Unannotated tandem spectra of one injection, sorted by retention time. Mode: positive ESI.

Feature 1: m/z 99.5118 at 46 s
n,MZ,Height
1,76.981,88
2,78.000,168
3,82.027,85
4,82.995,72
5,87.003,1000
6,88.023,180
7,96.009,961
8,97.011,200
9,97.028,424
10,98.008,85

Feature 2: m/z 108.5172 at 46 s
n,MZ,Height
1,75.068,67
2,78.005,51
3,86.006,217
4,87.004,1000
5,88.967,67
6,90.947,456
7,95.015,59
8,96.009,606
9,97.931,53
10,98.015,171
11,99.009,47
12,100.946,52
13,104.013,49
14,105.014,70

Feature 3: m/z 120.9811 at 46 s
n,MZ,Height
1,79.015,537
2,84.960,338
3,88.022,478
4,97.034,485
5,102.972,463
6,109.033,596
7,111.039,1000
8,112.039,463
9,120.978,485

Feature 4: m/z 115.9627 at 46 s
n,MZ,Height
1,99.004,1000

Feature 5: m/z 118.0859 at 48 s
n,MZ,Height
1,98.953,235
2,118.088,1000

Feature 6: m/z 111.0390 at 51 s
n,MZ,Height
1,96.006,934
2,99.014,1000

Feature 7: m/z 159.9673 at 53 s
n,MZ,Height
1,97.974,403
2,107.948,395
3,113.965,1000
4,123.076,163
5,131.978,620
6,141.122,434
7,141.962,364
8,142.930,287
9,159.970,984

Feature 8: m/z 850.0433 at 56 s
n,MZ,Height
1,240.803,214
2,451.951,226
3,510.940,298
4,523.959,351
5,618.994,298
6,675.981,399
7,676.082,256
8,680.369,292
9,688.988,226
10,766.866,232
11,807.991,1000
12,808.908,310
13,809.010,315
14,850.045,303

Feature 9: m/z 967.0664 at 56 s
n,MZ,Height
1,154.094,198
2,181.089,212
3,340.911,266
4,348.962,257
5,448.492,284
6,453.998,203
7,470.880,230
8,548.903,239
9,565.997,221
10,655.972,189
11,870.718,212
12,922.012,1000
13,922.993,230
14,944.029,194

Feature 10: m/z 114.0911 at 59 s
n,MZ,Height
1,114.064,372
2,114.093,1000

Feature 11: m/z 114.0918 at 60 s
n,MZ,Height
1,97.014,504
2,114.090,1000

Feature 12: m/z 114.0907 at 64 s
n,MZ,Height
1,85.984,221
2,114.090,1000

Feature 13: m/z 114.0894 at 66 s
n,MZ,Height
1,84.843,424
2,97.067,279
3,108.629,418
4,114.092,1000

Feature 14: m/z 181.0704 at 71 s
n,MZ,Height
1,97.966,289
2,101.963,260
3,113.962,295
4,117.932,335
5,117.965,306
6,123.051,243
7,131.973,324
8,137.092,225
9,139.965,289
10,141.958,260
11,159.967,786
12,163.134,283
13,163.939,272
14,181.071,1000

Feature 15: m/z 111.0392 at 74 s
n,MZ,Height
1,79.016,1000
2,87.002,488
3,99.012,582
4,111.039,481

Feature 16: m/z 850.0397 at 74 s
n,MZ,Height
1,227.922,354
2,307.864,690
3,319.923,434
4,359.942,381
5,381.068,372
6,430.794,381
7,473.986,363
8,571.924,381
9,675.985,664
10,714.715,425
11,719.122,558
12,807.989,1000
13,809.001,372
14,850.038,496

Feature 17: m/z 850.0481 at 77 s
n,MZ,Height
1,254.962,383
2,355.006,358
3,441.999,392
4,544.075,517
5,565.884,342
6,675.965,350
7,676.006,442
8,676.980,458
9,677.035,625
10,707.908,383
11,786.305,442
12,807.990,1000
13,811.772,425
14,812.219,383

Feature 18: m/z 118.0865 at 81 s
n,MZ,Height
1,106.694,164
2,118.085,1000

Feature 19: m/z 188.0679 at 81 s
n,MZ,Height
1,106.073,247
2,125.985,320
3,128.083,347
4,144.078,340
5,146.060,273
6,162.006,233
7,163.965,267
8,169.088,407
9,170.054,407
10,188.069,1000

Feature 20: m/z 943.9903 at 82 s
n,MZ,Height
1,118.088,100
2,403.816,63
3,596.092,71
4,619.033,67
5,725.517,65
6,730.952,67
7,763.984,65
8,795.580,67
9,856.679,67
10,863.051,74
11,892.701,94
12,939.868,92
13,941.771,63
14,943.983,1000

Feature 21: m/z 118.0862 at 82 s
n,MZ,Height
1,99.047,60
2,118.085,1000

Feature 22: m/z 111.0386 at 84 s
n,MZ,Height
1,87.001,1000
2,88.022,908
3,97.028,684
4,99.010,869

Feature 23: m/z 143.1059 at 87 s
n,MZ,Height
1,84.957,1000
2,92.097,119
3,97.103,651
4,118.969,661
5,120.952,376
6,125.055,587
7,125.095,596
8,131.971,440
9,143.103,780

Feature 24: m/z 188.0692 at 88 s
n,MZ,Height
1,76.931,284
2,125.988,491
3,143.994,561
4,144.040,224
5,144.077,905
6,146.059,1000
7,156.007,345
8,159.968,284
9,175.025,112
10,188.073,965

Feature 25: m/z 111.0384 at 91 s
n,MZ,Height
1,90.524,490
2,96.012,376
3,98.512,1000
4,99.010,199
5,99.511,447
6,99.527,540
7,107.517,475
8,108.016,475

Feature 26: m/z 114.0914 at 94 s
n,MZ,Height
1,79.964,167
2,114.090,1000

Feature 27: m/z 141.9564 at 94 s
n,MZ,Height
1,100.139,507
2,114.083,563
3,114.097,563
4,118.032,1000
5,120.948,521
6,125.102,859
7,128.108,282

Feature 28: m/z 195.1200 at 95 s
n,MZ,Height
1,89.059,921
2,159.119,1000
3,176.013,794

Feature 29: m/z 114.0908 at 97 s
n,MZ,Height
1,97.907,73
2,114.090,1000

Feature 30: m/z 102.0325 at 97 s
n,MZ,Height
1,79.016,1000
2,79.076,188

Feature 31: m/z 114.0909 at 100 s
n,MZ,Height
1,97.063,246
2,114.091,1000

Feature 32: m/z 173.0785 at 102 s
n,MZ,Height
1,119.051,403
2,146.072,381
3,152.006,239
4,157.087,522
5,160.113,75
6,173.081,1000

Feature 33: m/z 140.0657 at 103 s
n,MZ,Height
1,82.025,672
2,84.958,1000
3,97.065,575
4,102.969,513
5,114.089,566
6,120.983,575
7,121.029,434
8,127.960,531
9,140.065,929

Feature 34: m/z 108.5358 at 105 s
n,MZ,Height
1,89.558,264
2,96.007,214
3,97.512,227
4,98.019,241
5,98.511,1000

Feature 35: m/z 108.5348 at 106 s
n,MZ,Height
1,98.512,1000
2,105.017,473

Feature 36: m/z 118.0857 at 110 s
n,MZ,Height
1,91.036,191
2,118.085,1000

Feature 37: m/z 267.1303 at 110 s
n,MZ,Height
1,82.033,363
2,185.118,363
3,244.930,345
4,251.182,230
5,265.078,354
6,267.132,1000

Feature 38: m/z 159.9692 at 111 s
n,MZ,Height
1,85.062,567
2,97.065,1000
3,113.968,608
4,130.966,515
5,135.970,557
6,141.090,887
7,142.951,660
8,148.977,495

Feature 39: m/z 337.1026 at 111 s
n,MZ,Height
1,114.053,1000
2,163.037,662
3,181.043,147
4,219.140,617
5,263.088,485
6,319.272,559
7,322.109,191

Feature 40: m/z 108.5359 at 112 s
n,MZ,Height
1,86.999,370
2,98.510,1000
3,98.571,103
4,98.599,91

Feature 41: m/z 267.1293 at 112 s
n,MZ,Height
1,133.101,96
2,191.100,509
3,204.061,404
4,207.097,438
5,251.176,368
6,253.111,324
7,267.126,1000

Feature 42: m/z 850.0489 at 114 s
n,MZ,Height
1,319.940,363
2,329.285,299
3,355.006,299
4,411.947,312
5,471.972,293
6,518.839,344
7,534.110,318
8,563.968,280
9,638.037,312
10,675.973,280
11,700.522,318
12,808.000,1000
13,808.145,561
14,809.994,395

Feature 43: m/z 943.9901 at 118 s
n,MZ,Height
1,226.963,116
2,298.065,71
3,373.093,65
4,437.131,83
5,478.942,69
6,484.260,130
7,490.893,122
8,665.872,101
9,763.764,77
10,836.470,75
11,859.015,73
12,896.989,107
13,942.016,85
14,943.988,1000

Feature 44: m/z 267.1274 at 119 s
n,MZ,Height
1,114.983,1000
2,117.096,530
3,136.989,72
4,198.041,687
5,207.097,638
6,211.087,289
7,223.110,385
8,234.883,446
9,249.142,301

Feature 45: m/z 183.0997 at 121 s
n,MZ,Height
1,97.063,339
2,97.974,361
3,115.982,267
4,123.043,278
5,124.086,328
6,131.972,472
7,137.090,311
8,140.134,261
9,141.961,645
10,159.968,1000
11,160.066,283
12,164.883,306
13,165.094,533
14,177.978,261

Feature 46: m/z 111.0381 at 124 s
n,MZ,Height
1,87.003,1000
2,91.026,608
3,99.011,608
4,100.031,833
5,106.040,902

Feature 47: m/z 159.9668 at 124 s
n,MZ,Height
1,111.046,85
2,112.954,648
3,115.978,549
4,130.014,873
5,137.982,521
6,141.959,662
7,147.042,394
8,150.066,972
9,159.966,1000

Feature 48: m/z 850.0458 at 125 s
n,MZ,Height
1,132.991,405
2,223.098,405
3,250.914,379
4,290.084,509
5,433.936,526
6,508.942,552
7,543.945,448
8,556.990,362
9,628.228,371
10,655.982,371
11,807.806,336
12,808.004,1000
13,808.984,466
14,809.028,362

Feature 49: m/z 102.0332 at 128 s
n,MZ,Height
1,88.024,542
2,97.027,1000
3,98.674,158

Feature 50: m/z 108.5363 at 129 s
n,MZ,Height
1,86.005,528
2,89.508,504
3,94.487,48
4,96.012,504
5,98.511,1000

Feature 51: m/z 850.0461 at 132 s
n,MZ,Height
1,264.929,462
2,359.021,336
3,370.127,361
4,387.154,395
5,442.003,487
6,523.923,378
7,525.066,462
8,541.977,370
9,582.365,370
10,585.194,353
11,695.984,487
12,808.010,731
13,810.028,370
14,850.055,1000

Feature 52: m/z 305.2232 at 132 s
n,MZ,Height
1,87.037,120
2,95.084,390
3,111.115,553
4,112.127,390
5,135.081,88
6,137.057,365
7,138.069,472
8,166.120,302
9,199.166,566
10,220.065,296
11,247.113,220
12,268.197,327
13,287.102,302
14,305.224,1000

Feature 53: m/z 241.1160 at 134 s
n,MZ,Height
1,99.040,227
2,107.070,236
3,123.073,192
4,138.118,240
5,140.109,262
6,163.073,170
7,165.089,223
8,172.126,380
9,177.162,223
10,180.036,170
11,181.082,1000
12,223.122,240
13,223.217,214
14,237.085,284

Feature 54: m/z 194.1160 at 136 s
n,MZ,Height
1,111.085,944
2,130.017,694
3,133.918,1000
4,138.066,681
5,177.053,431
6,184.009,389

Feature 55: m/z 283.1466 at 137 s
n,MZ,Height
1,125.100,417
2,139.113,358
3,140.947,238
4,178.124,437
5,183.012,219
6,187.076,324
7,221.066,298
8,222.125,265
9,243.101,232
10,249.076,252
11,265.139,298
12,268.148,331
13,281.131,351
14,283.145,1000

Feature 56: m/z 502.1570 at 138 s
n,MZ,Height
1,110.065,770
2,141.099,811
3,187.079,824
4,227.125,689
5,249.157,729
6,257.128,689
7,283.145,783
8,299.143,1000
9,344.193,878
10,351.013,703
11,362.438,797
12,369.114,729
13,456.034,918
14,471.110,743

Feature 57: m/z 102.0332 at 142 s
n,MZ,Height
1,88.020,1000
2,99.533,899

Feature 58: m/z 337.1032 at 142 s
n,MZ,Height
1,98.067,386
2,123.084,396
3,152.060,436
4,165.087,634
5,186.042,525
6,245.160,505
7,269.315,376
8,271.099,386
9,297.046,545
10,301.144,436
11,319.286,1000
12,322.192,515
13,334.296,772
14,335.242,475

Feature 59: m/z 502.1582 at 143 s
n,MZ,Height
1,153.057,701
2,201.074,701
3,221.139,832
4,245.141,884
5,247.879,832
6,261.169,805
7,263.081,1000
8,268.973,624
9,319.165,714
10,337.108,572
11,347.168,688
12,386.251,585
13,389.132,572
14,427.122,714

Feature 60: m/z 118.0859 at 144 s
n,MZ,Height
1,116.967,117
2,118.086,1000
3,118.349,82

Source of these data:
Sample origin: Homo sapiens
Acquired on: maXis
Treatment: personal products before study
Time: week 0.5
Method: C18 positive ESI, maXis Q-TOF
Clinical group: healthy
Material: skin swab, Arm
Dataset: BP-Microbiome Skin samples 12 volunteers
